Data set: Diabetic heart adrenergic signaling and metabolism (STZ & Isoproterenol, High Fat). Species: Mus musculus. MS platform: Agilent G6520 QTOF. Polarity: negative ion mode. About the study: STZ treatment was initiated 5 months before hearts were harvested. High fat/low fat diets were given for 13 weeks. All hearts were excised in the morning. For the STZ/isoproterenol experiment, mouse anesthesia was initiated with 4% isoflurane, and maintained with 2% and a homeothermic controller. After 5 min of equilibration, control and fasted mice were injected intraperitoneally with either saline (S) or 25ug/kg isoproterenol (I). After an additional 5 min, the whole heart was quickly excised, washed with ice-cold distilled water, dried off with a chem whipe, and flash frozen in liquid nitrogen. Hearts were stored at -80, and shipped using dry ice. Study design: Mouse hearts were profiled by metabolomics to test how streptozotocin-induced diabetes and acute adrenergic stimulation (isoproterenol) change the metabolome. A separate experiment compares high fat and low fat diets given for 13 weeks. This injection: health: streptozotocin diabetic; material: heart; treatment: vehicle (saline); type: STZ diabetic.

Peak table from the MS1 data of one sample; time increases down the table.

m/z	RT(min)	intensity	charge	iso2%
819.551	10.24	9.0e2	-	-
271.995	10.24	8.4e2	-	-
248.829	10.26	1.4e3	-	-
945.486	10.26	1.4e3	-	-
182.003	10.28	3.0e3	-	-
256.230	10.28	1.4e3	-	-
152.931	10.28	9.6e2	-	-
703.473	10.28	8.4e2	-	-
1001.443	10.29	8.5e2	1	90
299.874	10.29	8.2e2	-	-
325.023	10.31	1.5e3	-	-
357.829	10.31	1.5e3	-	-
360.115	10.31	1.3e3	-	-
444.120	10.31	8.2e2	-	-
946.489	10.31	7.9e2	-	-
360.118	10.33	1.4e3	-	-
974.416	10.33	9.6e2	-	-
863.536	10.34	2.1e3	-	-
194.900	10.34	9.4e2	-	-
750.519	10.34	8.3e2	-	-
959.951	10.36	1.5e3	-	-
265.136	10.38	8.1e2	-	-
154.875	10.39	1.6e3	-	-
367.233	10.39	1.4e3	-	-
208.838	10.39	1.3e3	-	-
560.576	10.39	1.2e3	-	-
231.064	10.39	1.0e3	-	-
792.530	10.39	7.9e2	-	-
211.082	10.39	7.8e2	-	-
421.216	10.41	2.4e3	-	-
442.123	10.41	1.6e3	-	-
135.026	10.41	1.6e3	-	-
209.019	10.41	1.5e3	-	-
504.617	10.41	1.4e3	-	-
345.080	10.41	1.2e3	-	-
984.459	10.41	1.1e3	1	-
162.834	10.41	8.7e2	-	-
926.499	10.43	2.6e3	1	-
136.887	10.43	1.6e3	-	-
274.051	10.43	1.3e3	-	-
